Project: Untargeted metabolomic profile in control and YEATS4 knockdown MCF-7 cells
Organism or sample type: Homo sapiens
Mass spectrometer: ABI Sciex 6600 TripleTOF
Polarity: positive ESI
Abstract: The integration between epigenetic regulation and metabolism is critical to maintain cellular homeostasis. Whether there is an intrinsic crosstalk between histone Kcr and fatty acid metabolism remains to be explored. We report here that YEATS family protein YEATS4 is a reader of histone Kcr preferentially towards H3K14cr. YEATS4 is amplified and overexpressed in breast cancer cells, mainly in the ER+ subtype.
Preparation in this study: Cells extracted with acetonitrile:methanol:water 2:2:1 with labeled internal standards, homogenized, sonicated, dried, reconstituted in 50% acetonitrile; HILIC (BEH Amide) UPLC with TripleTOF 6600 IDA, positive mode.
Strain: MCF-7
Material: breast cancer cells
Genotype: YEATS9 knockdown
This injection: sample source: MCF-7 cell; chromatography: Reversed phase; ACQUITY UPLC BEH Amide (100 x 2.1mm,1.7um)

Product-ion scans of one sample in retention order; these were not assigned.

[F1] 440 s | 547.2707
70.068 = 2
88.020 = 1
98.983 = 1
110.076 = 2
112.056 = 2
115.089 = 2
120.970 = 1
129.098 = 2
134.045 = 1
136.074 = 1
175.132 = 2
184.079 = 4
259.144 = 3
355.141 = 3
505.248 = 2
529.260 = 2
530.273 = 3
547.271 = 100

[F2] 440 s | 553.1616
99.060 = 13
112.053 = 13
157.099 = 6
176.037 = 6
177.045 = 6
184.079 = 6
211.031 = 19
235.028 = 13
277.070 = 13
305.035 = 19
355.093 = 13
362.066 = 13
380.075 = 13
455.114 = 19
512.238 = 13
536.127 = 13
547.264 = 80
553.162 = 100

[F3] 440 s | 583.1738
177.038 = 40
211.025 = 38
231.051 = 19
259.040 = 12
265.039 = 15
276.072 = 12
280.051 = 15
304.059 = 15
307.066 = 35
355.085 = 43
362.063 = 32
379.082 = 38
436.122 = 15
437.103 = 17
454.125 = 100
491.108 = 17
508.136 = 70
583.181 = 48

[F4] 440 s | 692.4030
87.046 = 33
124.838 = 33
163.942 = 33
170.983 = 33
173.990 = 33
204.090 = 33
211.029 = 33
227.075 = 67
235.032 = 33
265.035 = 67
304.047 = 33
307.049 = 33
340.070 = 33
379.084 = 100
454.125 = 100
484.135 = 67
508.130 = 100
583.188 = 67

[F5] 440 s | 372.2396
58.017 = 15
70.069 = 29
83.059 = 29
84.084 = 59
86.094 = 15
102.864 = 15
110.066 = 15
123.058 = 59
129.116 = 15
130.061 = 15
143.083 = 15
147.083 = 29
152.029 = 15
208.164 = 29
226.157 = 29
244.136 = 100
355.138 = 29
372.239 = 29

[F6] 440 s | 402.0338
70.069 = 20
84.080 = 20
86.098 = 20
97.028 = 60
102.055 = 20
110.075 = 20
112.052 = 40
127.096 = 20
129.108 = 80
130.035 = 20
136.069 = 40
142.031 = 100
145.064 = 20
256.131 = 40
287.995 = 40
343.909 = 40
366.016 = 40
384.119 = 40

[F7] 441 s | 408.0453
70.038 = 25
72.069 = 25
97.031 = 25
116.020 = 25
123.845 = 25
124.934 = 25
127.065 = 25
142.029 = 25
142.955 = 50
158.031 = 25
165.162 = 25
174.040 = 25
176.043 = 25
180.103 = 25
196.024 = 100
253.132 = 75
256.993 = 100
306.091 = 50

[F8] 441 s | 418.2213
84.046 = 25
97.028 = 25
115.059 = 25
129.108 = 25
148.061 = 13
152.088 = 13
158.095 = 38
175.126 = 100
206.069 = 25
226.123 = 25
244.092 = 25
269.134 = 25
289.184 = 25
343.279 = 25
344.183 = 25
365.180 = 25
384.166 = 38
401.200 = 50

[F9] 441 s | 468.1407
61.939 = 15
70.063 = 7
90.904 = 7
95.982 = 7
97.030 = 29
112.895 = 7
130.055 = 7
136.065 = 100
152.060 = 95
171.081 = 44
175.124 = 15
188.065 = 15
289.043 = 15
304.169 = 15
348.081 = 22
364.077 = 22
418.228 = 22
468.143 = 22

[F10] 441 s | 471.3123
70.065 = 7
72.083 = 100
81.036 = 7
110.075 = 7
145.036 = 7
192.074 = 7
197.141 = 7
208.071 = 11
209.069 = 11
225.095 = 15
238.080 = 7
273.115 = 15
274.100 = 7
291.125 = 11
325.241 = 7
372.234 = 15
374.164 = 7
471.308 = 38

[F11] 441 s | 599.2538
51.045 = 25
70.065 = 50
86.098 = 25
118.104 = 25
129.109 = 25
174.064 = 25
179.048 = 25
210.178 = 25
214.075 = 50
241.089 = 50
259.110 = 50
295.112 = 100
323.105 = 100
341.108 = 50
452.148 = 100
471.311 = 100
553.211 = 50
581.197 = 100

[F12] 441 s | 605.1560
46.914 = 5
63.043 = 5
134.924 = 5
204.088 = 5
206.925 = 5
235.004 = 10
240.127 = 5
258.127 = 5
267.063 = 5
295.100 = 5
299.034 = 5
450.022 = 10
476.107 = 39
530.127 = 10
543.090 = 19
587.131 = 10
599.258 = 10
605.149 = 100

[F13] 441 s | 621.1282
42.037 = 25
70.064 = 25
86.098 = 25
100.085 = 25
107.989 = 25
201.102 = 25
213.131 = 25
247.067 = 25
257.022 = 25
301.970 = 50
311.301 = 25
312.890 = 25
314.137 = 25
466.008 = 50
476.110 = 50
543.103 = 75
559.068 = 75
605.152 = 100

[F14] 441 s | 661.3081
86.098 = 33
92.896 = 33
123.059 = 67
149.074 = 33
156.085 = 33
168.070 = 33
242.268 = 33
247.103 = 67
250.103 = 33
308.111 = 33
315.241 = 33
329.122 = 33
348.071 = 33
363.075 = 33
428.045 = 100
453.260 = 67
539.102 = 67
631.744 = 67

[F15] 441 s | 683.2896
60.040 = 16
102.053 = 16
136.061 = 16
142.023 = 16
147.121 = 16
152.055 = 16
210.105 = 16
353.834 = 16
385.175 = 31
400.714 = 16
423.191 = 16
447.932 = 16
464.771 = 16
470.149 = 16
492.822 = 16
661.381 = 47
674.379 = 31
683.299 = 100

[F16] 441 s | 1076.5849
188.910 = 25
190.868 = 25
226.119 = 25
276.825 = 25
277.763 = 25
337.200 = 25
363.790 = 25
414.065 = 25
444.263 = 100
445.283 = 75
683.387 = 50
686.374 = 50
863.433 = 50
867.965 = 50
990.021 = 50
990.521 = 50
1070.922 = 50
1076.577 = 75

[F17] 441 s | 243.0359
43.020 = 33
84.079 = 33
93.047 = 33
98.989 = 100
100.972 = 33
109.035 = 33
110.072 = 33
114.059 = 33
126.943 = 33
140.020 = 33
152.996 = 33
155.872 = 33
163.085 = 100
186.843 = 33
189.175 = 33
189.941 = 33
202.095 = 33
208.056 = 33

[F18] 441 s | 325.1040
69.038 = 3
72.082 = 55
96.014 = 3
97.030 = 100
98.035 = 3
110.075 = 7
112.053 = 29
113.054 = 22
130.048 = 3
156.083 = 16
170.066 = 10
179.037 = 3

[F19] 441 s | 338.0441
67.044 = 24
67.955 = 12
69.035 = 12
78.985 = 24
94.071 = 24
97.034 = 24
108.042 = 24
109.051 = 12
112.049 = 12
113.054 = 24
116.076 = 12
122.064 = 12
124.047 = 12
126.069 = 36
145.064 = 24
194.052 = 24
204.036 = 100
285.117 = 24

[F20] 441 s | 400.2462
56.051 = 11
70.066 = 14
97.028 = 37
98.033 = 14
102.056 = 32
103.061 = 11
112.096 = 8
136.064 = 26
137.071 = 30
155.087 = 8
237.147 = 8
250.101 = 61
251.102 = 76
286.162 = 8
299.112 = 8
326.189 = 8
329.212 = 53
400.241 = 100

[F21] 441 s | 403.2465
70.073 = 25
97.037 = 25
100.040 = 50
102.052 = 50
120.968 = 25
127.088 = 25
129.066 = 25
130.061 = 25
136.064 = 25
145.084 = 25
211.114 = 50
231.115 = 50
239.122 = 50
247.985 = 50
250.107 = 50
299.124 = 50
386.215 = 75
400.247 = 100

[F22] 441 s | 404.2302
50.073 = 20
70.067 = 40
72.072 = 20
87.048 = 20
111.933 = 20
129.108 = 100
130.061 = 20
136.074 = 20
161.065 = 20
167.206 = 20
183.114 = 20
183.965 = 20
185.997 = 20
200.152 = 20
201.114 = 20
258.136 = 40
333.189 = 40
404.229 = 60

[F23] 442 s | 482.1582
130.053 = 67
133.066 = 67
148.051 = 100
157.064 = 67
170.031 = 33
175.050 = 33
177.038 = 33
204.092 = 33
216.110 = 67
239.161 = 33
245.052 = 33
257.081 = 33
267.243 = 33
277.943 = 33
287.981 = 33
304.115 = 33
335.097 = 33
336.153 = 33

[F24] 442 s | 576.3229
54.077 = 3
70.067 = 3
86.104 = 3
116.073 = 6
126.063 = 3
128.124 = 3
156.050 = 3
169.936 = 3
175.123 = 6
179.861 = 3
187.135 = 3
194.058 = 3
204.098 = 3
274.105 = 6
373.246 = 6
435.116 = 6
514.129 = 6
576.322 = 100

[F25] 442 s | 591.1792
56.029 = 25
71.052 = 25
86.098 = 50
171.081 = 100
184.076 = 50
223.021 = 25
243.050 = 25
297.878 = 25
315.092 = 25
318.042 = 25
330.094 = 25
347.112 = 50
352.242 = 25
362.703 = 25
403.010 = 25
487.127 = 50
573.101 = 50
576.312 = 100

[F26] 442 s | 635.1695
112.867 = 18
113.031 = 18
130.053 = 18
148.065 = 18
158.900 = 18
166.070 = 18
169.185 = 18
173.101 = 18
203.855 = 18
216.949 = 18
271.823 = 18
288.355 = 18
428.225 = 35
506.127 = 35
511.097 = 35
591.174 = 53
591.300 = 35
635.164 = 100

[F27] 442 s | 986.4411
72.078 = 67
241.244 = 33
243.052 = 33
251.120 = 33
294.210 = 33
309.173 = 33
369.898 = 33
372.250 = 33
384.009 = 33
635.345 = 67
779.328 = 67
838.866 = 67
852.877 = 67
853.374 = 67
918.386 = 67
918.893 = 100
968.932 = 67
977.911 = 100

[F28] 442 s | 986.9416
251.111 = 100
315.975 = 50
316.743 = 50
319.802 = 50
330.051 = 50
394.950 = 50
507.924 = 50
528.805 = 50
542.085 = 50
580.679 = 50
586.879 = 50
598.983 = 50
808.607 = 100
853.382 = 100
867.588 = 100
918.927 = 100
968.905 = 100
978.430 = 100

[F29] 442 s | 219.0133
40.988 = 20
41.985 = 20
65.040 = 40
70.067 = 20
72.075 = 20
83.053 = 20
84.082 = 60
85.032 = 20
93.043 = 20
98.989 = 20
110.061 = 20
118.925 = 60
121.032 = 60
130.050 = 20
136.936 = 100
139.047 = 40
146.071 = 20
176.136 = 20

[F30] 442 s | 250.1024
41.038 = 20
59.052 = 20
69.039 = 20
70.067 = 40
72.082 = 100
76.027 = 20
83.046 = 20
84.050 = 20
85.014 = 20
97.034 = 80
100.042 = 20
108.045 = 20
136.067 = 60
142.033 = 40
186.114 = 40
204.100 = 40
214.113 = 40
250.099 = 40

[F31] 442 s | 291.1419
70.067 = 100
72.082 = 4
88.041 = 20
98.036 = 2
112.091 = 5
113.072 = 6
115.089 = 10
116.073 = 54
131.049 = 5
133.102 = 5
134.050 = 9
158.095 = 6
159.079 = 13
176.073 = 17
228.108 = 5
246.119 = 11
291.140 = 7

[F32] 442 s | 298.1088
70.067 = 100
88.041 = 16
97.030 = 9
98.061 = 6
113.072 = 6
115.088 = 13
116.073 = 81
133.103 = 9
134.047 = 9
136.067 = 27
158.100 = 9
159.084 = 16
176.074 = 22
193.121 = 9
228.114 = 9
246.116 = 22
262.932 = 13
291.143 = 13

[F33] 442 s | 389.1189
54.024 = 6
66.038 = 6
70.069 = 6
71.088 = 6
83.049 = 6
99.027 = 6
122.075 = 29
124.075 = 6
129.060 = 12
130.052 = 6
147.119 = 12
152.054 = 100
170.062 = 18
205.047 = 6
268.052 = 24
281.000 = 6
310.021 = 6
311.076 = 6

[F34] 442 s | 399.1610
56.051 = 4
97.031 = 32
102.058 = 23
136.066 = 55
145.037 = 5
250.105 = 100
264.100 = 2
298.107 = 7

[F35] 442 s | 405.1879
56.051 = 9
70.066 = 9
72.082 = 9
97.030 = 49
102.056 = 26
129.105 = 17
130.053 = 26
136.067 = 68
147.078 = 17
158.097 = 17
169.025 = 9
175.125 = 26
203.070 = 17
250.099 = 100
273.138 = 17
290.163 = 34
298.109 = 17
405.191 = 34

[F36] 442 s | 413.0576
70.068 = 8
72.083 = 8
97.033 = 100
123.061 = 47
136.062 = 8
149.040 = 8
180.118 = 8
182.081 = 8
190.810 = 8
210.087 = 8
227.101 = 8
239.120 = 8
244.055 = 8
245.955 = 8
255.167 = 8
258.121 = 16
267.107 = 8
405.194 = 16

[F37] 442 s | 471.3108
70.069 = 6
72.082 = 100
84.084 = 10
110.073 = 6
147.083 = 6
208.067 = 16
225.091 = 19
237.093 = 6
238.083 = 6
257.092 = 6
273.117 = 13
291.119 = 6
325.238 = 6
372.253 = 6
374.181 = 6
387.103 = 6
454.252 = 6
471.317 = 36

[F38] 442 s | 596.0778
44.034 = 25
70.064 = 25
72.086 = 25
97.033 = 100
110.078 = 25
129.092 = 25
136.082 = 25
138.829 = 25
177.006 = 25
204.098 = 25
209.061 = 25
213.073 = 25
225.100 = 25
227.078 = 50
238.931 = 25
307.042 = 50
405.044 = 75
471.299 = 75

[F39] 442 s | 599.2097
72.084 = 25
116.049 = 25
129.108 = 50
133.123 = 25
184.082 = 25
214.078 = 25
233.063 = 25
239.066 = 25
240.134 = 25
241.091 = 25
256.135 = 25
259.109 = 25
295.101 = 75
323.103 = 100
340.131 = 50
341.114 = 50
452.151 = 50
581.181 = 50

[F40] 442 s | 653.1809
84.046 = 2
126.066 = 2
130.057 = 2
155.981 = 2
167.084 = 2
171.085 = 25
197.134 = 2
207.081 = 2
243.046 = 9
295.098 = 5
323.103 = 5
349.129 = 7
384.073 = 5
421.113 = 7
471.113 = 5
487.124 = 7
550.142 = 5
591.178 = 100

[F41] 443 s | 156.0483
56.051 = 10
58.066 = 8
66.035 = 2
68.052 = 4
81.048 = 7
82.055 = 18
83.063 = 65
93.049 = 38
95.065 = 13
110.076 = 100

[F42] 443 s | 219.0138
56.053 = 8
56.956 = 8
58.068 = 25
65.043 = 17
68.051 = 17
70.066 = 8
81.050 = 17
82.053 = 41
83.064 = 89
84.083 = 25
93.047 = 60
95.060 = 17
98.980 = 33
110.076 = 100
118.923 = 48
121.030 = 25
136.937 = 84
156.066 = 17

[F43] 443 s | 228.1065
46.926 = 50
59.063 = 50
68.050 = 50
70.069 = 100
72.083 = 50
83.077 = 50
95.028 = 50
98.075 = 50
101.038 = 50
107.048 = 50
112.021 = 50
113.016 = 50
119.084 = 50
124.078 = 50
129.103 = 50
134.942 = 50
136.941 = 50
137.906 = 50

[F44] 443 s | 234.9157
42.042 = 7
56.052 = 20
57.075 = 7
58.066 = 14
59.070 = 7
75.952 = 7
80.050 = 14
81.034 = 7
83.049 = 7
84.047 = 34
85.048 = 7
101.058 = 7
102.059 = 14
118.921 = 14
123.060 = 100
124.062 = 68
136.934 = 14
174.885 = 14

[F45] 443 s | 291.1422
70.067 = 100
72.082 = 5
88.040 = 21
98.036 = 2
112.089 = 7
113.075 = 7
115.089 = 10
116.073 = 57
131.049 = 6
133.102 = 6
134.047 = 12
158.098 = 7
159.080 = 13
176.072 = 20
210.099 = 2
228.104 = 5
246.116 = 12
291.140 = 6

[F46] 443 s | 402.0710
70.067 = 100
88.045 = 16
97.030 = 6
112.056 = 6
115.092 = 6
116.071 = 55
131.052 = 6
133.093 = 6
134.044 = 6
136.064 = 6
142.028 = 41
158.059 = 10
159.082 = 18
176.078 = 10
246.116 = 16
251.106 = 10
269.979 = 6
291.138 = 10

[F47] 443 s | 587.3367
45.948 = 50
85.030 = 50
86.879 = 50
104.104 = 50
112.052 = 50
125.973 = 50
136.070 = 100
148.991 = 50
152.059 = 100
175.113 = 50
176.920 = 50
243.002 = 50
250.096 = 50
264.251 = 50
277.782 = 50
321.957 = 100
349.226 = 100
458.087 = 100

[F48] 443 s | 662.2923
70.067 = 67
254.994 = 33
288.134 = 33
297.178 = 33
343.011 = 33
395.870 = 33
401.986 = 33
420.035 = 33
441.002 = 67
459.183 = 33
493.684 = 33
500.031 = 100
522.069 = 33
524.602 = 33
547.153 = 33
558.038 = 33
587.339 = 67
600.123 = 67

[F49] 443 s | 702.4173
70.068 = 12
108.109 = 12
135.918 = 12
136.970 = 12
160.076 = 12
184.081 = 23
245.050 = 12
255.796 = 12
262.900 = 12
307.357 = 12
322.060 = 12
345.162 = 12
346.918 = 12
351.657 = 12
358.814 = 12
363.254 = 12
585.332 = 23
702.417 = 100

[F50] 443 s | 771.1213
116.971 = 33
173.860 = 33
240.136 = 33
295.311 = 33
301.772 = 33
345.365 = 33
394.094 = 33
424.010 = 33
481.399 = 33
501.704 = 33
568.009 = 33
580.845 = 33
585.338 = 33
608.029 = 33
630.085 = 33
702.432 = 67
756.172 = 67
771.112 = 100

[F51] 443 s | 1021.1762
70.069 = 33
138.037 = 33
171.090 = 33
186.037 = 33
192.977 = 33
205.843 = 33
232.270 = 33
271.079 = 33
280.070 = 33
287.106 = 33
295.910 = 33
297.842 = 33
339.838 = 33
406.162 = 33
415.087 = 33
462.393 = 33
506.826 = 67
771.280 = 100

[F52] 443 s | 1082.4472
120.083 = 50
166.855 = 50
204.096 = 100
218.139 = 50
223.082 = 50
240.827 = 50
278.774 = 50
302.906 = 50
364.957 = 50
399.095 = 50
437.327 = 50
509.865 = 50
511.357 = 50
576.221 = 50
605.678 = 50
614.265 = 50
761.871 = 100
1020.741 = 100

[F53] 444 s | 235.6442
43.057 = 3
56.052 = 6
57.063 = 3
67.043 = 3
68.050 = 3
70.067 = 33
71.070 = 6
72.082 = 100
84.084 = 56
98.068 = 6
101.111 = 6
123.050 = 6
124.067 = 6
129.106 = 36
136.067 = 6
136.936 = 6
147.078 = 6
211.116 = 6

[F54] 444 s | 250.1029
43.018 = 25
58.998 = 25
70.070 = 50
72.082 = 100
84.079 = 50
88.038 = 50
97.031 = 75
98.061 = 50
101.062 = 50
104.022 = 50
136.064 = 100
140.027 = 50
168.107 = 50
176.070 = 50
186.131 = 50
205.067 = 50
214.119 = 50
232.124 = 50

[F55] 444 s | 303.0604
45.945 = 33
69.034 = 33
97.037 = 33
98.994 = 33
105.849 = 33
109.052 = 33
112.053 = 33
121.103 = 33
127.039 = 33
130.058 = 33
144.021 = 33
151.045 = 100
154.065 = 33
186.112 = 33
186.962 = 33
205.067 = 33
213.102 = 33
240.103 = 33

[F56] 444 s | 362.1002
46.065 = 3
83.059 = 3
84.043 = 4
98.063 = 3
123.059 = 3
129.108 = 5
147.081 = 4
150.081 = 100
222.132 = 3
234.152 = 3
362.101 = 3

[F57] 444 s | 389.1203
70.069 = 6
81.039 = 3
101.065 = 6
110.070 = 3
111.044 = 3
112.931 = 3
122.078 = 40
126.038 = 3
129.057 = 9
136.090 = 3
150.077 = 9
151.870 = 3
152.059 = 100
157.034 = 3
168.085 = 3
170.066 = 12
250.038 = 6
268.052 = 14

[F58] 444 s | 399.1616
56.052 = 4
74.025 = 4
84.047 = 4
97.030 = 35
102.056 = 36
136.067 = 69
145.036 = 3
163.049 = 3
250.103 = 100
264.098 = 4
298.109 = 7

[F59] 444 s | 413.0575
56.049 = 3
69.035 = 3
70.064 = 3
91.963 = 3
97.030 = 100
102.059 = 10
104.108 = 3
123.061 = 35
130.058 = 3
136.065 = 50
139.988 = 3
145.038 = 5
151.036 = 3
152.163 = 3
155.841 = 3
250.098 = 49
263.967 = 5
298.104 = 10

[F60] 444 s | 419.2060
60.058 = 14
85.107 = 14
97.031 = 14
112.089 = 14
149.031 = 22
149.981 = 14
154.053 = 7
157.110 = 22
158.096 = 22
175.123 = 100
199.080 = 14
217.094 = 14
245.087 = 14
290.155 = 14
303.004 = 14
304.172 = 54
384.169 = 22
401.198 = 14
